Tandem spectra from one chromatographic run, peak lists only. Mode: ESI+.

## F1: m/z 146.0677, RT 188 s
{"peaks": {"77.045": 3,"91.060": 15,"101.044": 6,"105.051": 7,"117.064": 7,"118.071": 7,"128.055": 100,"129.052": 28,"130.051": 5,"146.066": 47}}

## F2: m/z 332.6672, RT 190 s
{"peaks": {"72.088": 38,"86.103": 41,"110.077": 50,"120.085": 52,"123.048": 79,"132.108": 42,"136.081": 91,"156.083": 100,"173.133": 47,"233.156": 68}}

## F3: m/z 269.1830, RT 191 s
{"peaks": {"95.092": 54,"105.076": 67,"107.092": 73,"109.106": 59,"121.107": 44,"133.107": 100,"135.087": 52,"147.122": 56,"179.112": 61,"191.148": 45}}

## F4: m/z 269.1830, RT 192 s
{"peaks": {"93.076": 46,"105.076": 49,"107.091": 64,"109.108": 54,"119.092": 43,"131.091": 39,"133.107": 100,"147.123": 63,"173.139": 45,"179.112": 52}}

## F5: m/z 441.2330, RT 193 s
{"peaks": {"120.086": 56,"132.086": 17,"198.097": 41,"246.117": 17,"264.128": 50,"291.174": 15,"311.181": 15,"357.185": 100,"358.186": 22,"405.204": 33}}

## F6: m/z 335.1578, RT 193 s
{"peaks": {"123.050": 68,"137.065": 12,"149.065": 35,"160.058": 8,"161.065": 8,"163.081": 29,"175.081": 100,"176.085": 11,"193.092": 7,"299.132": 9}}

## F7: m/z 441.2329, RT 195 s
{"peaks": {"86.102": 17,"120.086": 74,"132.087": 24,"198.097": 49,"246.118": 28,"264.128": 46,"291.176": 19,"311.178": 18,"357.184": 100,"405.204": 37}}

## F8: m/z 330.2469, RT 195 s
{"peaks": {"70.072": 16,"72.087": 37,"86.103": 72,"120.087": 14,"136.081": 19,"151.056": 42,"170.064": 20,"185.171": 39,"231.175": 14,"268.134": 100}}

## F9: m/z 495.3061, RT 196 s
{"peaks": {"112.118": 7,"155.124": 11,"225.096": 8,"350.179": 5,"421.215": 11,"452.258": 9,"466.273": 29,"467.276": 10,"478.272": 12,"495.299": 100}}

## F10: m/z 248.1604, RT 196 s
{"peaks": {"84.087": 12,"91.061": 12,"107.055": 12,"112.118": 22,"113.077": 11,"131.055": 14,"155.123": 60,"210.072": 18,"225.096": 100,"226.097": 14}}

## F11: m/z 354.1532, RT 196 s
{"peaks": {"130.071": 69,"134.066": 31,"150.060": 99,"152.077": 100,"163.093": 53,"225.092": 47,"249.106": 30,"263.121": 29,"275.123": 34,"281.132": 46}}

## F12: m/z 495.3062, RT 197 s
{"peaks": {"112.118": 8,"155.123": 12,"225.095": 9,"350.179": 5,"421.215": 12,"452.257": 9,"466.273": 30,"467.276": 10,"478.274": 13,"495.299": 100}}

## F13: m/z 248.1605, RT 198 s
{"peaks": {"84.088": 17,"91.061": 11,"107.055": 11,"112.118": 24,"113.077": 15,"131.055": 16,"155.123": 66,"210.073": 17,"225.095": 100,"226.099": 12}}

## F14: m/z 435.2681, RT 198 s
{"peaks": {"70.072": 30,"86.103": 90,"129.108": 43,"185.171": 100,"199.112": 85,"204.140": 61,"227.107": 83,"318.181": 56,"329.186": 54,"431.266": 36}}

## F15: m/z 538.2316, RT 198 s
{"peaks": {"129.146": 15,"191.075": 54,"206.122": 44,"222.117": 34,"277.195": 29,"294.220": 34,"310.217": 16,"377.258": 23,"458.268": 100,"459.270": 28}}

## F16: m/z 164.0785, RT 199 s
{"peaks": {"91.061": 35,"94.071": 40,"104.055": 37,"105.052": 11,"117.063": 15,"118.071": 52,"122.066": 92,"136.081": 12,"146.065": 32,"164.076": 100}}

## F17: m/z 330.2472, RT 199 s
{"peaks": {"72.088": 62,"86.103": 27,"110.078": 15,"123.049": 12,"164.076": 44,"165.079": 41,"171.154": 100,"173.134": 10,"231.175": 23,"268.101": 15}}

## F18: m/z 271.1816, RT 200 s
{"peaks": {"84.087": 18,"107.055": 100,"112.118": 37,"113.078": 14,"135.050": 17,"150.073": 45,"155.123": 46,"163.081": 15,"165.096": 23,"191.076": 43}}

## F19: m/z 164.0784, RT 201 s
{"peaks": {"91.061": 27,"94.072": 31,"104.055": 31,"105.051": 11,"116.055": 10,"117.062": 13,"118.070": 39,"122.065": 100,"146.065": 32,"164.076": 88}}

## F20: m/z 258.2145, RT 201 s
{"peaks": {"70.072": 2,"81.076": 4,"95.092": 4,"222.190": 38,"223.194": 4,"240.200": 100,"241.204": 12,"258.210": 37}}

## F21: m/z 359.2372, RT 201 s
{"peaks": {"86.103": 60,"132.108": 13,"141.108": 55,"155.123": 79,"166.092": 11,"183.119": 44,"200.145": 100,"237.060": 18,"255.069": 35,"279.070": 14}}

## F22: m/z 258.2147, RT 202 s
{"peaks": {"70.073": 4,"81.077": 8,"95.093": 5,"112.120": 2,"123.122": 2,"222.190": 36,"223.193": 4,"240.200": 100,"241.203": 11,"258.211": 36}}

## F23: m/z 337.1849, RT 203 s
{"peaks": {"86.103": 4,"105.076": 6,"110.078": 5,"117.063": 3,"120.085": 7,"132.087": 88,"133.090": 10,"178.091": 100,"179.096": 8,"207.070": 5}}

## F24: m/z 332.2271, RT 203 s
{"peaks": {"72.088": 11,"84.088": 12,"86.103": 63,"120.087": 25,"123.051": 16,"128.113": 19,"136.081": 13,"145.105": 9,"147.120": 10,"173.133": 100}}

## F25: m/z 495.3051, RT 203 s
{"peaks": {"155.123": 28,"229.207": 17,"251.074": 23,"265.090": 56,"267.125": 14,"421.216": 12,"464.258": 12,"466.272": 19,"493.284": 100,"495.299": 73}}

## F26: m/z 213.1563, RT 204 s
{"peaks": {"79.061": 19,"81.076": 5,"83.056": 5,"91.061": 11,"93.076": 31,"105.051": 7,"107.091": 22,"133.107": 11,"135.122": 100,"136.126": 9}}

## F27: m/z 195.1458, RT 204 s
{"peaks": {"79.061": 14,"81.077": 5,"91.060": 14,"93.076": 35,"105.051": 11,"105.076": 8,"107.092": 23,"133.108": 7,"135.122": 100,"136.125": 7}}

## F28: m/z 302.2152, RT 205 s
{"peaks": {"84.088": 30,"86.103": 100,"107.055": 29,"110.077": 10,"120.086": 75,"123.048": 10,"129.109": 48,"132.107": 18,"143.123": 50,"218.158": 52}}

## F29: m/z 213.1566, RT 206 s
{"peaks": {"79.060": 15,"81.077": 7,"91.060": 8,"93.076": 27,"105.077": 6,"107.091": 23,"133.107": 13,"135.122": 100,"136.126": 7,"149.138": 6}}

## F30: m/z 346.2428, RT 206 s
{"peaks": {"74.067": 15,"86.103": 38,"130.089": 8,"132.107": 10,"142.128": 25,"169.140": 8,"187.149": 100,"215.144": 8,"233.152": 12,"275.150": 28}}

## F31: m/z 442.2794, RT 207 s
{"peaks": {"107.055": 11,"205.139": 18,"206.123": 100,"207.126": 14,"220.138": 7,"276.212": 12,"277.196": 16,"294.222": 11,"425.247": 8,"442.273": 26}}

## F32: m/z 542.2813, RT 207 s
{"peaks": {"187.150": 73,"218.107": 72,"236.118": 51,"265.159": 97,"269.153": 49,"279.175": 88,"295.169": 69,"313.180": 100,"331.190": 46,"458.231": 53}}

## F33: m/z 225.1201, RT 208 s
{"peaks": {"91.060": 10,"105.077": 8,"117.061": 9,"119.092": 21,"135.070": 15,"137.102": 10,"145.053": 15,"162.061": 39,"163.063": 100,"164.065": 9}}

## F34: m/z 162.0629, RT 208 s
{"peaks": {"89.045": 16,"92.054": 2,"94.072": 2,"116.055": 45,"117.058": 3,"120.050": 7,"134.065": 6,"144.050": 21,"145.053": 2,"162.060": 100}}

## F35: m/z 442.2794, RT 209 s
{"peaks": {"72.088": 5,"107.055": 13,"205.139": 19,"206.123": 100,"207.126": 16,"220.139": 6,"276.212": 11,"277.195": 14,"294.222": 10,"425.246": 7}}

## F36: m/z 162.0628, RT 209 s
{"peaks": {"89.045": 19,"94.071": 2,"116.055": 52,"117.060": 4,"120.050": 6,"129.049": 2,"134.065": 5,"144.050": 21,"145.052": 2,"162.061": 100}}

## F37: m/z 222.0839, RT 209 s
{"peaks": {"107.054": 4,"116.055": 7,"134.066": 11,"144.050": 16,"148.045": 5,"162.061": 100,"163.063": 6}}

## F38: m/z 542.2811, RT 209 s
{"peaks": {"86.103": 16,"187.150": 29,"218.108": 19,"236.118": 100,"279.175": 26,"295.170": 18,"313.181": 23,"331.191": 16,"349.202": 22,"458.233": 15}}

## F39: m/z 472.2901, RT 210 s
{"peaks": {"137.065": 22,"205.139": 16,"206.123": 100,"235.149": 19,"236.133": 99,"277.196": 18,"306.221": 17,"307.207": 19,"455.258": 16,"472.283": 70}}

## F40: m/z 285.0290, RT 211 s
{"peaks": {"92.056": 63,"93.060": 4,"108.050": 99,"109.054": 7,"110.066": 9,"120.061": 5,"130.023": 8,"156.017": 100,"157.019": 5,"184.081": 3}}

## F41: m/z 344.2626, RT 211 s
{"peaks": {"70.072": 20,"72.088": 25,"86.103": 100,"132.106": 14,"183.155": 8,"185.171": 50,"187.151": 13,"204.070": 8,"229.159": 66,"245.193": 9}}

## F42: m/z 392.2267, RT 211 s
{"peaks": {"86.067": 9,"86.103": 28,"88.082": 12,"98.102": 80,"120.087": 12,"155.124": 24,"171.155": 39,"199.149": 100,"200.153": 13,"319.177": 23}}

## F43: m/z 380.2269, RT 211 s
{"peaks": {"74.067": 4,"86.103": 20,"101.077": 10,"120.087": 9,"142.128": 19,"143.124": 8,"166.091": 6,"187.149": 100,"188.153": 10,"215.144": 3}}

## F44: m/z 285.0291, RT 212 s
{"peaks": {"92.056": 66,"93.059": 3,"108.050": 100,"109.054": 5,"110.066": 11,"120.062": 5,"130.022": 13,"132.019": 4,"156.017": 89,"157.020": 4}}

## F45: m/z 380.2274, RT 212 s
{"peaks": {"74.067": 5,"86.103": 22,"101.078": 9,"120.086": 8,"124.119": 3,"142.128": 21,"143.125": 7,"166.092": 6,"187.149": 100,"188.154": 9}}

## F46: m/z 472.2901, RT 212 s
{"peaks": {"86.103": 16,"137.065": 22,"205.138": 17,"206.123": 100,"226.123": 16,"235.150": 18,"236.133": 82,"307.208": 23,"357.217": 21,"472.283": 57}}

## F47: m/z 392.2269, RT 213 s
{"peaks": {"86.104": 22,"98.103": 62,"110.077": 15,"120.087": 40,"155.123": 26,"171.154": 25,"199.149": 69,"235.126": 13,"319.176": 100,"320.185": 13}}

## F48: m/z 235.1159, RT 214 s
{"peaks": {"118.070": 17,"145.081": 18,"147.098": 45,"161.113": 22,"173.076": 35,"174.082": 9,"189.107": 22,"191.087": 100,"217.102": 35,"235.114": 12}}

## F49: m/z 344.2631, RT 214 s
{"peaks": {"70.073": 11,"72.088": 31,"86.103": 100,"110.078": 10,"132.108": 10,"185.170": 76,"213.167": 11,"229.158": 11,"231.172": 14,"297.080": 28}}

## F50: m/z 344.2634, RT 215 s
{"peaks": {"72.088": 32,"86.103": 100,"182.056": 9,"183.055": 12,"185.170": 79,"199.187": 9,"213.165": 13,"245.190": 17,"255.070": 12,"297.081": 31}}

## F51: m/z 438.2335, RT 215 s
{"peaks": {"86.066": 22,"86.103": 30,"132.071": 100,"147.050": 37,"201.060": 30,"204.108": 16,"206.123": 20,"245.153": 47,"256.065": 17,"323.094": 16}}

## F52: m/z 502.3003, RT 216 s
{"peaks": {"86.103": 18,"120.087": 13,"137.066": 17,"236.133": 100,"237.135": 16,"245.154": 24,"307.207": 18,"324.235": 13,"423.322": 23,"502.293": 33}}

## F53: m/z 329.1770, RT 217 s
{"peaks": {"110.077": 14,"120.087": 19,"123.050": 27,"149.065": 54,"151.056": 9,"152.077": 100,"161.064": 24,"170.086": 43,"259.118": 13,"282.148": 14}}

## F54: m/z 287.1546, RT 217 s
{"peaks": {"92.056": 11,"108.050": 14,"119.093": 4,"156.017": 12,"158.066": 5,"160.083": 5,"161.138": 4,"215.130": 59,"216.134": 6,"287.150": 100}}

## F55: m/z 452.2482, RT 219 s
{"peaks": {"86.103": 10,"100.082": 37,"146.087": 100,"147.090": 7,"156.072": 8,"213.165": 6,"241.160": 5,"259.169": 20,"279.175": 3,"287.166": 3}}

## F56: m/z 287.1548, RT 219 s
{"peaks": {"92.056": 3,"93.076": 2,"105.076": 2,"108.049": 7,"110.070": 2,"156.016": 9,"175.116": 3,"215.130": 66,"216.135": 7,"287.151": 100}}

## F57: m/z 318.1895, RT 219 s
{"peaks": {"130.071": 14,"132.087": 34,"142.071": 6,"144.086": 29,"159.097": 100,"160.081": 3,"160.100": 9,"170.066": 13,"228.054": 5,"301.158": 5}}

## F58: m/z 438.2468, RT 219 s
{"peaks": {"120.086": 11,"147.050": 100,"148.053": 11,"201.060": 10,"204.106": 58,"275.181": 18,"292.206": 40,"323.093": 15,"363.203": 17,"438.245": 12}}

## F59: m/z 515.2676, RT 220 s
{"peaks": {"86.103": 39,"120.088": 54,"129.108": 21,"146.086": 100,"206.107": 33,"215.146": 22,"229.160": 25,"251.125": 62,"259.170": 96,"287.164": 39}}

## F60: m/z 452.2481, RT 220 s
{"peaks": {"86.102": 9,"100.082": 38,"120.087": 3,"146.087": 100,"147.090": 8,"156.071": 8,"213.165": 5,"241.160": 4,"259.170": 20,"347.131": 3}}

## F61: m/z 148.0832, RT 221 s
{"peaks": {"94.072": 18,"95.056": 16,"103.060": 52,"105.052": 18,"106.071": 100,"120.086": 14,"128.055": 9,"130.071": 77,"131.075": 9,"148.081": 59}}

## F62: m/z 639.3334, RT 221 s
{"peaks": {"116.076": 42,"236.118": 64,"263.143": 100,"265.159": 35,"295.167": 52,"313.179": 53,"323.163": 50,"331.190": 38,"341.174": 38,"349.200": 37}}

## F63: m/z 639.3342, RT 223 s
{"peaks": {"116.076": 33,"236.118": 65,"263.144": 100,"265.159": 31,"295.169": 46,"313.179": 48,"323.164": 40,"331.191": 37,"341.175": 33,"349.199": 41}}

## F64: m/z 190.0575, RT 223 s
{"peaks": {"89.044": 9,"116.055": 71,"117.059": 3,"144.050": 100,"145.052": 5,"162.061": 95,"163.063": 6,"190.055": 2}}

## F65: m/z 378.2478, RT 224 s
{"peaks": {"70.072": 14,"86.103": 24,"120.087": 100,"147.121": 12,"176.112": 13,"185.170": 12,"187.149": 15,"263.144": 39,"303.144": 13,"304.146": 12}}

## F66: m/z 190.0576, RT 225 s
{"peaks": {"89.045": 8,"116.055": 78,"117.059": 5,"144.050": 100,"145.054": 7,"162.060": 95,"163.064": 6}}

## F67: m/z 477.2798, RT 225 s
{"peaks": {"86.103": 7,"116.077": 25,"120.086": 40,"121.090": 5,"187.150": 100,"188.152": 9,"215.144": 25,"263.144": 34,"264.144": 7,"407.224": 7}}

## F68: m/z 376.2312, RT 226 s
{"peaks": {"70.073": 23,"86.103": 22,"120.087": 50,"183.152": 13,"217.140": 11,"219.155": 7,"245.137": 6,"263.143": 100,"264.147": 13,"303.146": 24}}

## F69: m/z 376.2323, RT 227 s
{"peaks": {"70.072": 32,"72.088": 14,"86.103": 34,"120.087": 100,"159.096": 13,"172.121": 18,"217.139": 16,"263.144": 71,"279.176": 19,"303.145": 13}}

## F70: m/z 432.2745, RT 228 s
{"peaks": {"86.103": 23,"110.077": 15,"120.087": 28,"136.080": 20,"159.099": 19,"216.128": 17,"228.167": 15,"255.118": 25,"263.139": 15,"273.127": 100}}

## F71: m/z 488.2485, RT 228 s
{"peaks": {"108.050": 9,"120.087": 7,"122.066": 13,"126.061": 10,"138.060": 22,"166.055": 100,"167.059": 12,"170.122": 9,"295.170": 11,"488.242": 22}}

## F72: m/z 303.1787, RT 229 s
{"peaks": {"105.078": 6,"120.087": 10,"121.094": 13,"124.083": 22,"133.107": 5,"138.096": 11,"180.107": 100,"181.109": 7,"191.112": 6,"286.050": 8}}

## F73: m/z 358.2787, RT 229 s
{"peaks": {"86.104": 100,"96.051": 16,"103.060": 12,"105.076": 23,"110.079": 11,"130.070": 14,"130.093": 23,"199.186": 30,"204.067": 15,"234.153": 11}}

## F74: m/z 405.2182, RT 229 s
{"peaks": {"120.088": 7,"136.080": 8,"146.066": 6,"159.098": 10,"165.098": 5,"188.077": 8,"202.089": 7,"333.192": 100,"334.193": 12,"402.266": 7}}

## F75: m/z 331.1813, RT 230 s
{"peaks": {"107.056": 6,"110.077": 2,"123.049": 2,"201.114": 3,"259.156": 100,"260.161": 10,"261.162": 2,"287.206": 3,"294.054": 3}}

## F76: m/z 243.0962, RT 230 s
{"peaks": {"130.071": 8,"145.082": 17,"170.077": 26,"172.092": 100,"173.096": 8,"198.071": 77,"200.087": 12,"216.082": 64,"217.085": 8,"243.093": 61}}

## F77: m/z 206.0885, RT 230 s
{"peaks": {"118.071": 4,"128.055": 32,"132.050": 16,"146.066": 100,"147.070": 5}}

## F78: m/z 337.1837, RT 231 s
{"peaks": {"84.089": 3,"93.076": 4,"95.053": 4,"120.088": 5,"124.081": 15,"136.082": 29,"146.065": 5,"164.076": 100,"165.077": 5,"182.086": 16}}

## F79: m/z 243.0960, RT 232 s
{"peaks": {"130.071": 11,"145.082": 22,"170.077": 28,"172.092": 100,"173.096": 10,"198.071": 84,"200.086": 12,"216.081": 64,"217.084": 6,"243.092": 55}}

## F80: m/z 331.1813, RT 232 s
{"peaks": {"86.104": 5,"137.102": 6,"157.107": 4,"171.122": 5,"241.197": 5,"251.184": 5,"259.156": 100,"260.158": 8,"269.194": 13,"287.203": 6}}

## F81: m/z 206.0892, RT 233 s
{"peaks": {"84.967": 5,"91.059": 5,"105.076": 6,"107.056": 10,"128.056": 31,"132.050": 17,"145.071": 6,"146.066": 100,"147.070": 9,"162.060": 7}}

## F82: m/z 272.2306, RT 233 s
{"peaks": {"81.077": 3,"91.059": 4,"93.074": 4,"95.091": 6,"121.107": 5,"123.123": 3,"147.124": 5,"222.190": 22,"254.216": 100,"255.222": 11}}

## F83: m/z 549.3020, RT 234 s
{"peaks": {"100.082": 20,"116.076": 29,"120.086": 29,"146.087": 100,"147.088": 14,"259.169": 77,"263.143": 53,"287.165": 42,"343.168": 64,"466.235": 14}}

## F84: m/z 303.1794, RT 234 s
{"peaks": {"107.056": 13,"107.091": 9,"120.087": 15,"124.082": 13,"136.116": 8,"138.096": 14,"144.144": 17,"180.108": 100,"192.111": 9,"258.162": 8}}

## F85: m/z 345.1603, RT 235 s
{"peaks": {"86.103": 6,"110.074": 6,"131.090": 5,"145.107": 5,"147.121": 8,"166.095": 10,"184.103": 7,"273.136": 100,"274.137": 7,"287.150": 11}}

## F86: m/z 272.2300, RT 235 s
{"peaks": {"81.077": 8,"85.036": 7,"91.062": 5,"93.076": 6,"95.090": 6,"109.071": 5,"133.109": 10,"222.189": 24,"254.216": 100,"255.219": 11}}

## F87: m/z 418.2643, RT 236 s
{"peaks": {"86.104": 8,"100.082": 60,"132.108": 18,"158.122": 14,"159.096": 15,"169.140": 9,"213.165": 8,"215.141": 16,"241.159": 14,"259.170": 100}}

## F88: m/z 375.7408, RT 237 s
{"peaks": {"70.073": 5,"84.087": 5,"86.102": 6,"103.061": 4,"120.087": 39,"129.107": 16,"170.065": 6,"263.143": 12,"303.182": 100,"304.184": 18}}

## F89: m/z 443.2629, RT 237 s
{"peaks": {"107.055": 15,"130.128": 23,"206.123": 100,"207.125": 17,"277.195": 11,"278.180": 23,"279.182": 4,"295.206": 42,"296.209": 7,"443.257": 7}}

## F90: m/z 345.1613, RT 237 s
{"peaks": {"86.102": 10,"105.074": 8,"110.076": 9,"131.093": 13,"133.106": 18,"273.135": 100,"287.149": 17,"309.093": 10,"327.102": 12,"345.157": 68}}

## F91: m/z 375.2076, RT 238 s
{"peaks": {"120.087": 5,"121.108": 2,"129.107": 2,"263.142": 2,"303.182": 100,"304.185": 14,"375.203": 78}}

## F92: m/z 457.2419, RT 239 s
{"peaks": {"107.055": 25,"126.097": 31,"143.123": 9,"144.107": 33,"206.122": 100,"207.125": 15,"229.159": 11,"291.175": 15,"292.159": 20,"309.184": 61}}

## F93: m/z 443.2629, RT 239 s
{"peaks": {"107.055": 23,"120.085": 9,"130.129": 24,"206.123": 100,"207.125": 13,"278.178": 21,"295.206": 40,"297.183": 11,"301.157": 29,"441.249": 10}}

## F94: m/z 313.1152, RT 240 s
{"peaks": {"107.055": 100,"145.070": 20,"173.065": 14,"221.101": 20,"231.084": 32,"249.095": 27,"259.080": 20,"277.090": 50,"278.093": 8,"295.100": 21}}

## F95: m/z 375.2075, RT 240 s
{"peaks": {"95.090": 4,"105.077": 5,"109.106": 4,"120.089": 6,"121.108": 5,"147.122": 4,"263.144": 4,"303.183": 100,"304.188": 17,"375.203": 77}}

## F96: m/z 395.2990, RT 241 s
{"peaks": {"120.086": 49,"121.106": 27,"215.109": 27,"271.173": 30,"342.247": 44,"359.274": 51,"360.266": 28,"377.282": 100,"378.289": 23,"395.295": 28}}

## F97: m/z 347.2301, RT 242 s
{"peaks": {"145.106": 85,"147.122": 65,"157.106": 76,"159.123": 100,"161.138": 57,"171.121": 49,"273.171": 71,"311.205": 68,"329.215": 94,"345.193": 55}}

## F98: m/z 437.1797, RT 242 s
{"peaks": {"318.056": 3,"348.090": 5,"349.076": 8,"366.102": 8,"378.101": 100,"379.103": 24,"380.108": 3,"420.146": 36,"421.151": 11,"437.175": 9}}

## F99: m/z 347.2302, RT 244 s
{"peaks": {"145.106": 6,"147.122": 5,"159.122": 7,"173.138": 5,"203.112": 4,"228.052": 9,"273.172": 100,"274.176": 11,"329.216": 5,"345.192": 81}}

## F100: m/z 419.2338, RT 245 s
{"peaks": {"110.076": 3,"116.077": 2,"120.086": 2,"147.121": 3,"180.109": 2,"240.164": 3,"289.164": 2,"347.208": 100,"348.212": 21,"419.228": 92}}

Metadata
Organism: Mus musculus
Instrument: impact
Time: day 49 post-infection
Infection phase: post
Latitude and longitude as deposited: 32.84 N, 117.26 W
Method: LC-MS C18 positive ESI, maXis Impact
Material: feces
Treatment: Trypanosoma cruzi infection (CL+Luc)
Extract: 50% methanol
Health: Chagas disease (infected)
Tags: Chagas, fecal, Trypanosoma cruzi
Repository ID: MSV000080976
